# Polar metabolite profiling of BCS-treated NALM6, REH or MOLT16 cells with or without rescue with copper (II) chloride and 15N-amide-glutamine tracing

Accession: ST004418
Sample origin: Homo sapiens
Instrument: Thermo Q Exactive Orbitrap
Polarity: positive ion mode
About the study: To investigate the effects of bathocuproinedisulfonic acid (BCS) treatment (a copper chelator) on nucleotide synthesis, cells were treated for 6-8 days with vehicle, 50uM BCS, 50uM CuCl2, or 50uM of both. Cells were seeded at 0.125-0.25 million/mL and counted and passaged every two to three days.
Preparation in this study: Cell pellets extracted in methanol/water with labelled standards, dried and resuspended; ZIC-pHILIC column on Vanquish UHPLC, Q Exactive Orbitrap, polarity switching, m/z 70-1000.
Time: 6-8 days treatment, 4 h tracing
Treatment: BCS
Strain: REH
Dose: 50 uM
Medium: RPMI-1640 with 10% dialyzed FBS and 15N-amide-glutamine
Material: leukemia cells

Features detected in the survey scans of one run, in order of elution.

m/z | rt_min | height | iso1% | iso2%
351.009 | 6.56 | 5.9e5 | 18 | -
262.091 | 6.56 | 3.8e5 | - | -
329.004 | 6.56 | 9.0e4 | - | -
313.102 | 6.56 | 7.7e4 | - | -
214.071 | 6.58 | 9.4e5 | - | -
335.014 | 6.58 | 2.5e5 | - | -
380.090 | 6.58 | 2.0e5 | - | -
160.080 | 6.58 | 2.0e5 | - | -
232.094 | 6.58 | 1.8e5 | - | -
155.048 | 6.58 | 1.7e5 | - | -
691.991 | 6.58 | 1.6e5 | - | -
89.997 | 6.58 | 1.2e5 | - | -
345.085 | 6.58 | 9.8e4 | - | -
446.111 | 6.58 | 8.6e4 | - | -
309.226 | 6.58 | 8.6e4 | - | -
225.087 | 6.60 | 3.6e5 | - | -
184.108 | 6.60 | 2.9e5 | - | -
124.082 | 6.60 | 2.3e5 | - | -
187.072 | 6.60 | 2.1e5 | - | -
177.087 | 6.63 | 2.5e5 | - | -
152.057 | 6.65 | 2.5e5 | - | -
155.048 | 6.65 | 1.8e5 | - | -
153.054 | 6.65 | 1.0e5 | - | -
382.999 | 6.65 | 7.7e4 | - | -
124.083 | 6.73 | 3.3e5 | - | -
124.092 | 6.73 | 2.8e5 | - | -
274.081 | 6.73 | 8.0e4 | - | -
217.045 | 6.75 | 5.3e5 | - | -
203.067 | 6.75 | 4.1e5 | - | -
87.044 | 6.75 | 2.4e5 | - | -
410.072 | 6.75 | 2.2e5 | - | -
82.053 | 6.75 | 9.0e4 | - | -
140.118 | 6.75 | 8.6e4 | - | -
183.124 | 6.75 | 8.4e4 | - | -
135.067 | 6.75 | 8.3e4 | - | -
318.128 | 6.77 | 7.6e5 | 14 | 18
218.066 | 6.77 | 1.4e5 | - | -
459.974 | 6.77 | 1.4e5 | - | -
128.144 | 6.77 | 1.2e5 | - | -
166.071 | 6.77 | 1.2e5 | - | -
102.128 | 6.77 | 9.5e4 | - | -
191.093 | 6.77 | 8.1e4 | - | -
434.934 | 6.80 | 7.0e5 | 17 | 16
419.964 | 6.80 | 6.8e5 | - | -
420.955 | 6.80 | 3.4e5 | - | -
178.123 | 6.80 | 1.7e5 | - | -
90.548 | 6.80 | 1.5e5 | - | -
203.139 | 6.80 | 1.5e5 | - | -
194.140 | 6.80 | 1.1e5 | - | -
414.034 | 6.80 | 1.0e5 | - | -
818.928 | 6.80 | 8.5e4 | - | -
398.976 | 6.80 | 8.3e4 | - | -
201.051 | 6.80 | 8.0e4 | - | -
418.948 | 6.82 | 8.4e4 | - | -
150.128 | 6.82 | 7.5e4 | - | -
134.081 | 6.85 | 8.2e4 | - | -
125.084 | 6.87 | 3.8e5 | - | -
278.086 | 6.87 | 3.6e5 | 20 | -
260.076 | 6.87 | 2.2e5 | - | -
200.103 | 6.87 | 1.1e5 | - | -
194.118 | 6.87 | 7.9e4 | - | -
147.077 | 6.87 | 7.9e4 | - | -
124.083 | 6.90 | 2.6e5 | - | -
124.092 | 6.90 | 2.5e5 | - | -
244.092 | 6.90 | 2.2e5 | - | -
200.056 | 6.90 | 1.1e5 | - | -
202.119 | 6.92 | 1.4e5 | - | -
182.045 | 6.95 | 1.6e5 | - | -
258.071 | 6.97 | 1.5e5 | - | -
460.042 | 6.97 | 1.4e5 | - | -
300.068 | 6.97 | 1.4e5 | - | -
120.060 | 7.00 | 2.0e5 | - | -
231.110 | 7.00 | 1.6e5 | - | -
491.925 | 7.00 | 9.0e4 | - | -
836.908 | 7.02 | 5.0e5 | 35 | 24
397.144 | 7.02 | 3.9e5 | 14 | -
72.081 | 7.02 | 3.0e5 | - | -
247.109 | 7.02 | 2.9e5 | - | -
90.091 | 7.02 | 1.9e5 | - | -
223.101 | 7.02 | 1.4e5 | - | -
852.883 | 7.02 | 1.4e5 | - | -
132.095 | 7.02 | 1.3e5 | - | -
234.077 | 7.02 | 8.9e4 | - | -
337.104 | 7.02 | 7.9e4 | - | -
518.257 | 7.02 | 7.6e4 | - | -
224.039 | 7.04 | 2.5e5 | - | -
355.146 | 7.04 | 1.4e5 | - | -
120.031 | 7.04 | 1.1e5 | - | -
77.091 | 7.07 | 4.4e5 | - | -
255.097 | 7.07 | 2.8e5 | - | -
103.039 | 7.09 | 5.7e5 | - | -
155.974 | 7.09 | 2.5e5 | - | -
146.062 | 7.09 | 9.7e4 | - | -
222.055 | 7.09 | 8.4e4 | - | -
299.085 | 7.12 | 1.2e5 | - | -
569.956 | 7.12 | 1.1e5 | - | -
367.133 | 7.12 | 9.7e4 | - | -
220.095 | 7.14 | 3.7e5 | - | -
206.078 | 7.14 | 1.7e5 | - | -
721.503 | 7.14 | 1.6e5 | 53 | -
121.063 | 7.14 | 1.4e5 | - | -
393.149 | 7.14 | 7.7e4 | - | -
84.045 | 7.17 | 9.0e5 | - | -
181.029 | 7.17 | 3.9e5 | - | -
120.061 | 7.17 | 2.8e5 | - | -
440.942 | 7.17 | 2.7e5 | - | -
436.142 | 7.17 | 2.1e5 | - | -
120.069 | 7.17 | 1.7e5 | - | -
804.939 | 7.17 | 1.1e5 | - | -
238.027 | 7.17 | 9.9e4 | - | -
408.970 | 7.17 | 9.5e4 | - | -
449.223 | 7.17 | 8.2e4 | - | -
215.012 | 7.17 | 7.9e4 | - | -
165.051 | 7.19 | 8.7e5 | 15 | 20
166.098 | 7.19 | 4.5e5 | - | -
295.053 | 7.19 | 3.3e5 | - | -
161.165 | 7.19 | 1.5e5 | - | -
339.129 | 7.19 | 1.4e5 | - | -
457.303 | 7.19 | 1.4e5 | - | -
183.062 | 7.19 | 1.3e5 | - | -
302.242 | 7.19 | 1.3e5 | - | -
140.002 | 7.19 | 1.3e5 | - | -
146.165 | 7.19 | 1.2e5 | - | -
338.088 | 7.19 | 1.1e5 | - | -
267.097 | 7.19 | 9.9e4 | - | -
189.197 | 7.19 | 8.4e4 | - | -
198.088 | 7.19 | 7.8e4 | - | -
180.114 | 7.19 | 7.6e4 | - | -
350.058 | 7.22 | 1.7e5 | - | -
205.119 | 7.22 | 1.3e5 | - | -
256.081 | 7.22 | 1.1e5 | - | -
271.092 | 7.24 | 4.9e5 | - | -
243.110 | 7.24 | 1.5e5 | - | -
245.076 | 7.27 | 8.9e5 | 9 | -
124.063 | 7.27 | 4.7e5 | - | -
227.066 | 7.27 | 3.2e5 | - | -
328.076 | 7.27 | 2.9e5 | - | -
259.092 | 7.27 | 2.6e5 | - | -
214.032 | 7.27 | 2.5e5 | - | -
298.052 | 7.27 | 1.9e5 | - | -
310.066 | 7.27 | 1.9e5 | - | -
417.113 | 7.27 | 1.8e5 | - | -
308.096 | 7.27 | 1.6e5 | - | -
415.080 | 7.27 | 1.6e5 | - | -
261.144 | 7.27 | 1.4e5 | - | -
409.084 | 7.27 | 1.4e5 | - | -
329.097 | 7.27 | 1.4e5 | - | -
386.118 | 7.27 | 1.2e5 | - | -
190.084 | 7.27 | 1.1e5 | - | -
319.112 | 7.27 | 1.1e5 | - | -
181.061 | 7.27 | 1.0e5 | - | -
357.091 | 7.27 | 8.9e4 | - | -
176.038 | 7.29 | 9.6e5 | - | -
217.082 | 7.29 | 8.9e5 | - | -
244.081 | 7.29 | 8.6e5 | - | -
387.102 | 7.29 | 7.4e5 | 22 | -
116.075 | 7.29 | 6.6e5 | - | -
75.076 | 7.29 | 5.7e5 | - | -
344.107 | 7.29 | 5.7e5 | - | -
289.102 | 7.29 | 5.6e5 | - | -
284.076 | 7.29 | 5.6e5 | - | -
454.055 | 7.29 | 4.8e5 | - | -
116.067 | 7.29 | 4.7e5 | - | -
358.123 | 7.29 | 4.4e5 | - | -
305.097 | 7.29 | 4.1e5 | - | -
297.068 | 7.29 | 4.0e5 | - | -
452.075 | 7.29 | 3.6e5 | - | -
201.051 | 7.29 | 3.2e5 | - | -
361.123 | 7.29 | 3.1e5 | - | -
187.108 | 7.29 | 2.9e5 | - | -
199.072 | 7.29 | 2.6e5 | - | -
228.050 | 7.29 | 2.4e5 | - | -
116.038 | 7.29 | 2.4e5 | - | -
109.040 | 7.29 | 2.2e5 | - | -
525.147 | 7.29 | 2.1e5 | - | -
307.112 | 7.29 | 2.0e5 | - | -
311.107 | 7.29 | 1.9e5 | - | -
143.045 | 7.29 | 1.8e5 | - | -
385.087 | 7.29 | 1.7e5 | - | -
258.071 | 7.29 | 1.6e5 | - | -
186.040 | 7.29 | 1.6e5 | - | -
241.082 | 7.29 | 1.4e5 | - | -
313.066 | 7.29 | 1.4e5 | - | -
125.035 | 7.29 | 1.3e5 | - | -
286.102 | 7.29 | 1.2e5 | - | -
253.081 | 7.29 | 1.1e5 | - | -
653.102 | 7.29 | 1.1e5 | - | -
272.123 | 7.29 | 1.0e5 | - | -
158.027 | 7.31 | 6.1e5 | - | -
371.053 | 7.31 | 4.9e5 | - | -
146.027 | 7.31 | 4.3e5 | - | -
433.108 | 7.31 | 4.2e5 | - | -
272.076 | 7.31 | 4.1e5 | - | -
213.087 | 7.31 | 4.0e5 | - | -
325.063 | 7.31 | 3.3e5 | - | -
149.071 | 7.31 | 3.2e5 | - | -
243.097 | 7.31 | 3.0e5 | - | -
258.060 | 7.31 | 3.0e5 | - | -
367.004 | 7.31 | 2.8e5 | - | -
377.118 | 7.31 | 2.7e5 | - | -
415.097 | 7.31 | 2.7e5 | - | -
124.050 | 7.31 | 2.5e5 | - | -
347.107 | 7.31 | 2.5e5 | - | -
137.035 | 7.31 | 2.4e5 | - | -
318.081 | 7.31 | 2.1e5 | - | -
183.077 | 7.31 | 2.0e5 | - | -
328.063 | 7.31 | 1.7e5 | - | -
423.048 | 7.31 | 1.6e5 | - | -
421.144 | 7.31 | 1.6e5 | - | -
121.040 | 7.31 | 1.6e5 | - | -
363.038 | 7.31 | 1.6e5 | - | -
165.066 | 7.31 | 1.5e5 | - | -
640.033 | 7.31 | 1.4e5 | - | -
255.061 | 7.31 | 1.3e5 | - | -
391.134 | 7.31 | 1.3e5 | - | -
341.096 | 7.31 | 1.3e5 | - | -
274.079 | 7.31 | 1.2e5 | - | -
335.107 | 7.31 | 9.9e4 | - | -
188.056 | 7.31 | 9.0e4 | - | -
269.076 | 7.31 | 8.7e4 | - | -
248.113 | 7.31 | 8.5e4 | - | -
229.082 | 7.34 | 9.9e5 | 10 | -
138.103 | 7.34 | 9.6e5 | - | -
165.114 | 7.34 | 9.3e5 | - | -
306.081 | 7.34 | 9.1e5 | - | -
142.098 | 7.34 | 8.5e5 | - | -
202.071 | 7.34 | 8.1e5 | - | -
87.055 | 7.34 | 7.5e5 | - | -
155.093 | 7.34 | 6.5e5 | - | -
115.087 | 7.34 | 6.5e5 | - | -
167.129 | 7.34 | 6.5e5 | - | -
538.006 | 7.34 | 6.4e5 | 29 | -
139.098 | 7.34 | 5.8e5 | - | -
113.071 | 7.34 | 5.5e5 | - | -
192.125 | 7.34 | 5.1e5 | - | -
155.045 | 7.34 | 4.6e5 | - | -
140.118 | 7.34 | 4.4e5 | - | -
89.071 | 7.34 | 4.3e5 | - | -
184.061 | 7.34 | 4.3e5 | - | -
109.076 | 7.34 | 4.1e5 | - | -
169.109 | 7.34 | 3.8e5 | - | -
190.108 | 7.34 | 3.7e5 | - | -
113.108 | 7.34 | 3.6e5 | - | -
155.129 | 7.34 | 3.5e5 | - | -
158.093 | 7.34 | 3.5e5 | - | -
425.139 | 7.34 | 3.3e5 | - | -
152.118 | 7.34 | 3.3e5 | - | -
114.103 | 7.34 | 2.7e5 | - | -
144.113 | 7.34 | 2.6e5 | - | -
144.077 | 7.34 | 2.5e5 | - | -
438.123 | 7.34 | 2.5e5 | - | -
242.066 | 7.34 | 2.3e5 | - | -
115.050 | 7.34 | 2.3e5 | - | -
176.093 | 7.34 | 2.2e5 | - | -
217.118 | 7.34 | 1.9e5 | - | -
98.047 | 7.34 | 1.9e5 | - | -
156.113 | 7.34 | 1.8e5 | - | -
383.053 | 7.34 | 1.8e5 | - | -
431.092 | 7.34 | 1.6e5 | - | -
164.093 | 7.34 | 1.6e5 | - | -
233.113 | 7.34 | 1.1e5 | - | -
302.086 | 7.34 | 1.0e5 | - | -
333.091 | 7.34 | 1.0e5 | - | -
288.070 | 7.34 | 9.0e4 | - | -
288.118 | 7.34 | 8.8e4 | - | -
178.109 | 7.36 | 8.6e5 | - | -
121.081 | 7.36 | 3.2e5 | - | -
195.062 | 7.36 | 1.5e5 | - | -
278.099 | 7.39 | 2.3e5 | - | -
241.154 | 7.39 | 2.1e5 | - | -
399.102 | 7.39 | 2.0e5 | - | -
380.090 | 7.39 | 1.1e5 | - | -
220.082 | 7.41 | 7.0e5 | - | -
156.077 | 7.41 | 5.4e5 | - | -
221.113 | 7.41 | 4.9e5 | - | -
161.092 | 7.41 | 4.2e5 | - | -
814.931 | 7.41 | 3.9e5 | - | -
319.064 | 7.41 | 3.5e5 | - | -
175.072 | 7.41 | 3.3e5 | - | -
261.107 | 7.41 | 3.2e5 | - | -
836.908 | 7.41 | 2.9e5 | - | -
320.077 | 7.41 | 2.7e5 | - | -
440.943 | 7.41 | 2.2e5 | - | -
139.123 | 7.41 | 2.0e5 | - | -
148.087 | 7.41 | 1.9e5 | - | -
215.103 | 7.41 | 1.8e5 | - | -
211.072 | 7.41 | 1.7e5 | - | -
149.095 | 7.41 | 1.7e5 | - | -
182.104 | 7.41 | 1.6e5 | - | -
279.058 | 7.41 | 1.6e5 | - | -
186.088 | 7.41 | 1.6e5 | - | -
209.104 | 7.41 | 1.4e5 | - | -
242.113 | 7.41 | 1.4e5 | - | -
302.097 | 7.41 | 1.4e5 | - | -
255.043 | 7.41 | 1.4e5 | - | -
147.077 | 7.41 | 1.3e5 | - | -
195.088 | 7.41 | 1.3e5 | - | -
275.075 | 7.41 | 1.2e5 | - | -
291.081 | 7.41 | 1.2e5 | - | -
135.056 | 7.41 | 1.1e5 | - | -
433.330 | 7.41 | 1.1e5 | - | -
377.165 | 7.41 | 1.1e5 | - | -
463.089 | 7.41 | 8.7e4 | - | -
124.091 | 7.44 | 6.0e5 | - | -
384.152 | 7.44 | 4.7e5 | - | -
124.124 | 7.44 | 3.7e5 | - | -
124.080 | 7.44 | 2.5e5 | - | -
786.159 | 7.44 | 2.3e5 | - | -
143.034 | 7.44 | 1.3e5 | - | -
196.072 | 7.44 | 9.0e4 | - | -
113.035 | 7.46 | 1.6e5 | - | -
329.004 | 7.46 | 9.0e4 | - | -
379.106 | 7.46 | 7.9e4 | - | -
321.128 | 7.49 | 5.3e5 | - | -
125.082 | 7.49 | 3.9e5 | - | -
124.093 | 7.49 | 3.4e5 | - | -
98.068 | 7.49 | 1.1e5 | - | -
189.124 | 7.49 | 9.3e4 | - | -
149.082 | 7.51 | 9.1e5 | - | -
123.079 | 7.51 | 8.9e5 | - | -
110.071 | 7.51 | 7.9e5 | - | -
136.087 | 7.51 | 6.5e5 | - | -
124.082 | 7.51 | 6.1e5 | - | -
138.066 | 7.51 | 4.2e5 | - | -
154.098 | 7.51 | 3.6e5 | - | -
150.103 | 7.51 | 3.4e5 | - | -
181.109 | 7.51 | 2.8e5 | - | -
115.087 | 7.51 | 2.6e5 | - | -
99.092 | 7.51 | 2.2e5 | - | -
172.072 | 7.51 | 2.2e5 | - | -
123.067 | 7.51 | 1.8e5 | - | -
84.056 | 7.51 | 1.7e5 | - | -
127.098 | 7.51 | 1.6e5 | - | -
169.145 | 7.51 | 1.6e5 | - | -
194.104 | 7.51 | 1.5e5 | - | -
82.053 | 7.51 | 1.5e5 | - | -
191.093 | 7.51 | 1.2e5 | - | -
150.066 | 7.51 | 1.1e5 | - | -
429.999 | 7.51 | 9.0e4 | - | -
308.133 | 7.54 | 6.3e5 | - | -
147.044 | 7.54 | 5.6e5 | - | -
119.049 | 7.54 | 5.6e5 | - | -
304.065 | 7.54 | 4.5e5 | - | -
418.960 | 7.54 | 3.4e5 | - | -
289.072 | 7.54 | 3.3e5 | - | -
152.082 | 7.54 | 3.0e5 | - | -
132.066 | 7.54 | 2.9e5 | - | -
161.082 | 7.54 | 2.7e5 | - | -
309.064 | 7.54 | 2.6e5 | - | -
131.082 | 7.54 | 2.5e5 | - | -
261.060 | 7.54 | 2.4e5 | - | -
118.065 | 7.54 | 2.2e5 | - | -
381.044 | 7.54 | 2.0e5 | - | -
228.062 | 7.54 | 1.9e5 | - | -
179.064 | 7.54 | 1.8e5 | - | -
156.066 | 7.54 | 1.8e5 | - | -
183.029 | 7.54 | 1.6e5 | - | -
113.023 | 7.54 | 1.4e5 | - | -
234.077 | 7.54 | 1.2e5 | - | -
290.240 | 7.54 | 9.8e4 | - | -
167.034 | 7.54 | 9.0e4 | - | -
257.089 | 7.54 | 8.7e4 | - | -
274.091 | 7.54 | 8.5e4 | - | -
142.123 | 7.54 | 8.0e4 | - | -
454.177 | 7.56 | 9.8e5 | 11 | -
220.094 | 7.56 | 9.3e5 | - | -
187.072 | 7.56 | 9.0e5 | - | -
444.149 | 7.56 | 8.2e5 | 25 | -
292.102 | 7.56 | 6.6e5 | 13 | -
127.076 | 7.56 | 6.4e5 | - | -
156.074 | 7.56 | 5.9e5 | - | -
227.055 | 7.56 | 4.7e5 | - | -
390.119 | 7.56 | 3.5e5 | - | -
169.061 | 7.56 | 3.1e5 | - | -
197.045 | 7.56 | 2.9e5 | - | -
129.102 | 7.56 | 2.7e5 | - | -
367.048 | 7.56 | 2.5e5 | - | -
209.044 | 7.56 | 2.5e5 | - | -
144.096 | 7.56 | 2.3e5 | - | -
279.070 | 7.56 | 1.8e5 | - | -
344.057 | 7.56 | 1.7e5 | - | -
155.034 | 7.56 | 1.6e5 | - | -
173.082 | 7.56 | 1.6e5 | - | -
173.045 | 7.56 | 1.4e5 | - | -
141.018 | 7.56 | 1.4e5 | - | -
149.045 | 7.56 | 1.3e5 | - | -
144.029 | 7.56 | 1.2e5 | - | -
389.121 | 7.56 | 1.2e5 | - | -
229.154 | 7.56 | 1.1e5 | - | -
301.030 | 7.56 | 1.0e5 | - | -
194.118 | 7.56 | 8.5e4 | - | -
185.045 | 7.56 | 8.2e4 | - | -
428.092 | 7.58 | 1.4e5 | - | -
100.087 | 7.58 | 1.3e5 | - | -
188.093 | 7.58 | 1.1e5 | - | -
311.086 | 7.58 | 7.7e4 | - | -
150.076 | 7.61 | 2.7e5 | - | -
204.070 | 7.61 | 7.6e4 | - | -
99.055 | 7.63 | 8.2e5 | - | -
124.083 | 7.63 | 7.0e5 | - | -
